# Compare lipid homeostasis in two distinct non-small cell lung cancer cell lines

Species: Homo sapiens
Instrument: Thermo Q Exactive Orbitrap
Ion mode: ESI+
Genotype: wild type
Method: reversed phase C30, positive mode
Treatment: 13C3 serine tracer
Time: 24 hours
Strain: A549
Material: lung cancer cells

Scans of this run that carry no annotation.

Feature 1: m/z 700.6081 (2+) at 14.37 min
50.5057 (27), 53.8626 (29), 56.2833 (26), 60.5467 (28), 105.0698 (100), 115.3372 (33), 131.0846 (39), 142.6749 (35), 149.6307 (40), 167.6572 (35), 310.5943 (32), 364.1804 (36), 384.3224 (79), 453.1534 (37), 484.5751 (36), 493.0447 (43), 496.3392 (36), 675.6301 (43)

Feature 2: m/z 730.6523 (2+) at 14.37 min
59.0493 (5), 105.0698 (47), 117.0697 (11), 122.0965 (6), 131.0854 (17), 145.1010 (5), 187.1477 (4), 201.1650 (4), 251.3243 (4), 355.2996 (10), 384.3254 (52), 385.3269 (6), 386.2907 (6), 386.3411 (100), 401.3524 (20), 403.3678 (14), 505.3681 (4), 665.3763 (3), 667.6123 (5), 734.2125 (3)

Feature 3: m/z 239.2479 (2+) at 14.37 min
50.7285 (2), 52.9497 (2), 68.1088 (3), 71.0912 (2), 89.0595 (5), 89.0870 (3), 111.8914 (2), 129.5744 (3), 130.9541 (3), 157.1697 (9), 173.9289 (3), 187.0836 (3), 205.7516 (3), 239.2477 (100)

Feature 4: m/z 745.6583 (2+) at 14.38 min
67.0797 (8), 97.4580 (8), 105.0697 (42), 114.7743 (8), 117.0701 (15), 121.1241 (11), 122.0963 (10), 128.9937 (10), 131.0849 (11), 147.8367 (8), 149.1187 (9), 355.2965 (14), 384.3257 (100), 385.3282 (36), 400.3397 (11), 401.3556 (50), 402.3524 (17), 413.6512 (13), 484.7956 (11), 615.7066 (10), 664.5815 (13), 665.5961 (15)

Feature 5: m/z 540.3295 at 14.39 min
91.9914 (90), 141.0149 (91), 236.0327 (95), 247.3045 (86), 356.8255 (85), 501.9307 (100)

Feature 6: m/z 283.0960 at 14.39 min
104.1132 (6), 135.1175 (8), 191.0238 (100), 283.0973 (46)

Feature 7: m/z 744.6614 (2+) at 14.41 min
58.2504 (7), 65.9312 (8), 90.9983 (7), 105.0699 (43), 117.0696 (10), 122.0962 (15), 128.9642 (9), 145.1015 (9), 187.9125 (8), 353.2838 (12), 355.2975 (9), 368.6233 (11), 382.3084 (24), 384.3251 (100), 399.3347 (41), 400.3200 (16), 401.3504 (66), 417.3485 (30), 484.6544 (10), 618.0020 (10), 663.5789 (31), 681.5887 (26)

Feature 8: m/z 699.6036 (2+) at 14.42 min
54.5642 (6), 102.9837 (11), 105.0698 (70), 117.0700 (18), 122.0967 (12), 131.0855 (16), 145.1008 (11), 174.1303 (8), 184.4996 (9), 185.9463 (8), 235.6086 (8), 298.5063 (9), 329.9088 (9), 355.2985 (10), 382.3095 (31), 384.3258 (100), 399.3356 (44), 400.3194 (18), 401.3518 (42), 417.3456 (27)

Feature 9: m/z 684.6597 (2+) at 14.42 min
100.1119 (44), 101.1156 (14), 105.0693 (13), 131.0856 (19), 252.1350 (9), 292.0379 (8), 352.2373 (9), 364.3596 (10), 365.3590 (13), 366.3617 (10), 381.3839 (13), 382.3860 (58), 383.3911 (64), 384.3248 (62), 384.3932 (26), 385.3286 (60), 398.7600 (8), 401.3497 (12), 402.3546 (25), 497.2531 (9), 646.6229 (12), 648.6349 (100)

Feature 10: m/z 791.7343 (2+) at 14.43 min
111.0916 (100), 142.1982 (3), 149.0941 (3), 170.3248 (3), 177.5720 (4), 201.7016 (4), 205.6070 (3), 214.8301 (4), 215.4825 (4), 215.7630 (4), 273.2971 (4), 442.8702 (6), 645.6339 (11), 1160.7128 (7)

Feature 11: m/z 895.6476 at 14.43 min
88.9848 (5), 91.9985 (11), 116.9677 (48), 128.8267 (5), 157.1608 (7), 159.1148 (5), 187.9415 (5), 195.0360 (100), 247.8582 (6), 272.8179 (7), 459.2870 (6), 484.8204 (6), 679.3801 (6)

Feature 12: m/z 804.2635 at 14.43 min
63.9213 (66), 79.0084 (78), 314.8489 (81), 606.0377 (100)
